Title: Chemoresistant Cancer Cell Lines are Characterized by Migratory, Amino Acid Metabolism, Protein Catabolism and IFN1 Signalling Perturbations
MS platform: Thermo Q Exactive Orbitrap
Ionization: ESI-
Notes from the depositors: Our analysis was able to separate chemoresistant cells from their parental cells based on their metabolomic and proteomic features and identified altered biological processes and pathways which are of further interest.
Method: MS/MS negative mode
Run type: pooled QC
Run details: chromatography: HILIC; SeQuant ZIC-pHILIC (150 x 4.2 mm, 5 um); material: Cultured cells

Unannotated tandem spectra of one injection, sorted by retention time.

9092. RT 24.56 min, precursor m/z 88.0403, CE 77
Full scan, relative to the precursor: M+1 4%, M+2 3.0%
71.0136 ... 100%
82.1137 ... 35%
88.0402 ... 48%

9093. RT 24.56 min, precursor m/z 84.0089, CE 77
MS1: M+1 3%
62.9411 ... 83%
66.9591 ... 100%

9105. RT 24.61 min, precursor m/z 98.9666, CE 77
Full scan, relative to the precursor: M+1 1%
60.9928 ... 67%
78.9589 ... 41%
80.9632 ... 100%

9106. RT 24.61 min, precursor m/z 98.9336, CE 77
60.9502 ... 7%
60.9928 ... 26%
78.9588 ... 20%
80.9231 ... 15%
80.9631 ... 37%
98.9335 ... 100%

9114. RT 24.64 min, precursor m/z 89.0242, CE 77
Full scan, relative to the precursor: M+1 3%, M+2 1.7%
60.5009 ... 2%
71.0137 ... 4%
80.3183 ... 2%
87.0085 ... 4%
89.0242 ... 100%

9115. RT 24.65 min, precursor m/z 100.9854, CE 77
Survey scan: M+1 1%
56.9956 ... 100%
60.9929 ... 70%
80.0116 ... 11%
92.0673 ... 6%

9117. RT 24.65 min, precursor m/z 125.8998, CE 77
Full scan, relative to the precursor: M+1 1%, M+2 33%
92.0678 ... 5%
102.8812 ... 3%
116.9644 ... 3%
125.8996 ... 100%

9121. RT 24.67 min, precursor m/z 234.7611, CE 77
77.0239 ... 3%
78.9589 ... 7%
92.0668 ... 5%
103.9189 ... 3%
132.1678 ... 3%
132.8676 ... 18%
134.8651 ... 100%
136.8625 ... 46%
216.9148 ... 3%
220.1458 ... 6%

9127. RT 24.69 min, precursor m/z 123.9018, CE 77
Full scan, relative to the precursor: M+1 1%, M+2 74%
65.9988 ... 2%
87.9251 ... 9%
92.0667 ... 3%
103.9197 ... 2%
123.9018 ... 100%

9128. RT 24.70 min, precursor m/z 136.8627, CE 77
50.0653 ... 2%
78.9589 ... 50%
133.1239 ... 2%
136.8626 ... 100%

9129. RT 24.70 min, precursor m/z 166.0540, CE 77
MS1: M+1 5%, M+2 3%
79.9572 ... 100%
80.9650 ... 3%
166.0540 ... 22%

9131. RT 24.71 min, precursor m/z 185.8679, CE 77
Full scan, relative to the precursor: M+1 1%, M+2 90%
51.3036 ... 7%
78.9589 ... 18%
81.4495 ... 9%
92.0661 ... 15%
105.9357 ... 100%
109.2761 ... 9%

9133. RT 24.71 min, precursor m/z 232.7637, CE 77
78.9588 ... 6%
92.0639 ... 4%
92.0698 ... 4%
94.9929 ... 2%
132.8677 ... 71%
134.8652 ... 100%

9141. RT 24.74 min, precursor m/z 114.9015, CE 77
57.0810 ... 2%
68.0998 ... 2%
71.0139 ... 2%
96.9270 ... 24%
114.9015 ... 100%

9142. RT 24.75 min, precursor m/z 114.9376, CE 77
76.0093 ... 1%
92.0647 ... 1%
96.9270 ... 14%
114.9377 ... 100%

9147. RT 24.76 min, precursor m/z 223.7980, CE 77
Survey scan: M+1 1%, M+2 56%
78.9588 ... 2%
81.0348 ... 4%
83.0501 ... 7%
92.0653 ... 3%
116.9344 ... 2%
118.9333 ... 2%
123.9018 ... 100%
125.8995 ... 100%
134.8651 ... 3%
223.7981 ... 6%

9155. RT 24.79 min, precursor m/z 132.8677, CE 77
69.0293 ... 1%
118.4588 ... 1%
126.1701 ... 1%
132.8676 ... 100%

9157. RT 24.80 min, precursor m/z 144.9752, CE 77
56.9954 ... 10%
60.9929 ... 5%
83.0500 ... 3%
101.0606 ... 100%
102.0639 ... 6%

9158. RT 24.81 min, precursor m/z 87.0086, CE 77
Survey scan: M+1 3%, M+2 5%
51.0871 ... 45%
80.1472 ... 52%
87.0086 ... 100%

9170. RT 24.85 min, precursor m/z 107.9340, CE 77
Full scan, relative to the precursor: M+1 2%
53.1921 ... 8%
56.5197 ... 10%
62.5695 ... 10%
65.0143 ... 19%
67.0299 ... 13%
67.2968 ... 9%
101.7412 ... 11%
107.9339 ... 100%

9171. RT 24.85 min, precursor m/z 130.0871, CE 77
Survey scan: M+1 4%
52.6513 ... 18%
87.0450 ... 17%
95.2423 ... 16%
130.0870 ... 100%

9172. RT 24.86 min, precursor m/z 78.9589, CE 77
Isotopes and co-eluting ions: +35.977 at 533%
51.9432 ... 1%
55.6151 ... 2%
55.9402 ... 1%
60.9929 ... 2%
62.9639 ... 3%
72.3086 ... 2%
75.4560 ... 2%
77.0706 ... 2%
78.9589 ... 100%

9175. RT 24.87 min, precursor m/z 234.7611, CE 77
78.9589 ... 10%
92.0650 ... 4%
92.0696 ... 4%
132.8674 ... 14%
134.8651 ... 100%
136.8626 ... 45%
150.8555 ... 3%
175.0600 ... 4%
217.1887 ... 3%
220.1468 ... 6%

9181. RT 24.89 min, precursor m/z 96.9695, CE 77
78.9589 ... 100%
96.9694 ... 7%

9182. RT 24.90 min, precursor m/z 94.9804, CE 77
58.9717 ... 12%
59.9671 ... 4%
75.9621 ... 6%
76.9699 ... 100%
77.9694 ... 6%
94.9804 ... 48%

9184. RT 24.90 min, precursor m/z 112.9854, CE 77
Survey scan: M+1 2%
51.3867 ... 4%
52.1705 ... 4%
54.4386 ... 4%
68.9956 ... 100%
96.0093 ... 6%
112.9858 ... 7%

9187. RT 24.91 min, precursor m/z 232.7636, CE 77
78.9588 ... 7%
92.0670 ... 6%
92.0992 ... 3%
132.8676 ... 70%
134.8652 ... 100%
172.9559 ... 3%

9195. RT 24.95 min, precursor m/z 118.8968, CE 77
78.9589 ... 100%
100.9228 ... 42%
118.8967 ... 76%

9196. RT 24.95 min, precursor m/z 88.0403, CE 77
62.9447 ... 42%
71.0138 ... 94%
88.0405 ... 100%

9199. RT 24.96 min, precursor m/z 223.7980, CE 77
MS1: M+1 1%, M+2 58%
81.0346 ... 4%
83.0502 ... 7%
92.0686 ... 5%
116.9342 ... 2%
123.9018 ... 100%
125.8995 ... 84%
223.7972 ... 7%

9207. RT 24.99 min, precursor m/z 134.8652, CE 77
63.9688 ... 1%
78.9590 ... 1%
90.9333 ... 2%
90.9714 ... 2%
92.0647 ... 1%
92.0698 ... 1%
94.9928 ... 3%
115.0203 ... 1%
134.8651 ... 100%

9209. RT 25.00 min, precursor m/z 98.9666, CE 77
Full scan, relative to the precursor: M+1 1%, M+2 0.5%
60.9929 ... 92%
72.9932 ... 24%
78.9590 ... 34%
80.9631 ... 100%
94.0017 ... 29%
95.8935 ... 23%

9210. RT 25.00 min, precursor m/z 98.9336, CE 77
55.0601 ... 11%
60.9929 ... 35%
72.9930 ... 16%
78.9588 ... 24%
79.0777 ... 12%
79.9631 ... 11%
80.9632 ... 43%
98.9338 ... 100%

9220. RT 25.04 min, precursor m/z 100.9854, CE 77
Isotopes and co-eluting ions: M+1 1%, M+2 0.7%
51.0218 ... 6%
56.9955 ... 100%
60.9929 ... 86%
77.9154 ... 9%
80.0116 ... 10%
85.9521 ... 6%

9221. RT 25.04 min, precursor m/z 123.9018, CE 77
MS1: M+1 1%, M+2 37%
87.9252 ... 7%
105.9355 ... 2%
123.9018 ... 100%

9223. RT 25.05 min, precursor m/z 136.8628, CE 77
78.9589 ... 63%
80.9500 ... 3%
92.0682 ... 5%
136.8626 ... 100%

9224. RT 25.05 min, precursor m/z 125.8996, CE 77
60.0852 ... 2%
92.0656 ... 4%
102.1114 ... 3%
125.8996 ... 100%

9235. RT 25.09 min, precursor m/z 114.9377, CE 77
64.8910 ... 1%
92.9999 ... 1%
96.9271 ... 16%
114.9377 ... 100%

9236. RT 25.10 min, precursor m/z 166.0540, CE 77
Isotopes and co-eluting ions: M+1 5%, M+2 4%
79.9572 ... 100%
166.0540 ... 20%

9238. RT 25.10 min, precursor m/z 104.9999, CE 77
51.2598 ... 71%
52.3383 ... 84%
64.1510 ... 100%
77.2796 ... 78%
87.2013 ... 79%

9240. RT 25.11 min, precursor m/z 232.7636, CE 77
73.9292 ... 2%
78.9590 ... 8%
92.0650 ... 4%
92.0697 ... 3%
107.1319 ... 2%
132.8677 ... 79%
134.8652 ... 100%
192.9004 ... 3%

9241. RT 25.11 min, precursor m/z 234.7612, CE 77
52.9037 ... 3%
78.9589 ... 10%
84.0131 ... 3%
92.0680 ... 7%
132.8674 ... 15%
134.8651 ... 100%
136.8624 ... 44%
159.1955 ... 4%
221.7588 ... 3%

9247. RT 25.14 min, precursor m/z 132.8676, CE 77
89.3844 ... 1%
92.0655 ... 1%
115.0789 ... 1%
132.8676 ... 100%

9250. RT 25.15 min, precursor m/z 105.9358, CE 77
51.9257 ... 5%
65.0145 ... 6%
65.9982 ... 7%
92.0702 ... 5%
105.9357 ... 100%

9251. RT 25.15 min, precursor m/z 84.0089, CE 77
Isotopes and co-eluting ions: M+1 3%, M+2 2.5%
65.0143 ... 24%
66.9591 ... 100%
68.9562 ... 38%
73.0921 ... 18%

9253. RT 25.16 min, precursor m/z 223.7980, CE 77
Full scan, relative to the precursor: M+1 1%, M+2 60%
78.9589 ... 3%
81.0348 ... 2%
83.0499 ... 12%
90.9718 ... 3%
92.0637 ... 2%
92.0688 ... 7%
116.9339 ... 3%
118.9328 ... 3%
123.9018 ... 98%
125.8996 ... 100%
223.7973 ... 7%

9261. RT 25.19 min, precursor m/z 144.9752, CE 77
56.9955 ... 10%
60.9929 ... 9%
83.0504 ... 3%
99.9257 ... 8%
101.0606 ... 100%
102.0641 ... 4%

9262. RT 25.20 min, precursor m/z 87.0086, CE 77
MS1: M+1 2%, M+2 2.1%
52.9753 ... 37%
82.0203 ... 59%
87.0085 ... 100%

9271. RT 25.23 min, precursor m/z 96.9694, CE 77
78.9589 ... 100%
96.9694 ... 7%

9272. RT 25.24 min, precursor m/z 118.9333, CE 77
78.9589 ... 24%
85.9666 ... 3%
100.9225 ... 16%
118.9333 ... 100%

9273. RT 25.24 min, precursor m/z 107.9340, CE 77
65.9984 ... 15%
67.0299 ... 19%
75.9948 ... 11%
92.0680 ... 15%
93.0472 ... 15%
95.8933 ... 12%
107.9338 ... 100%
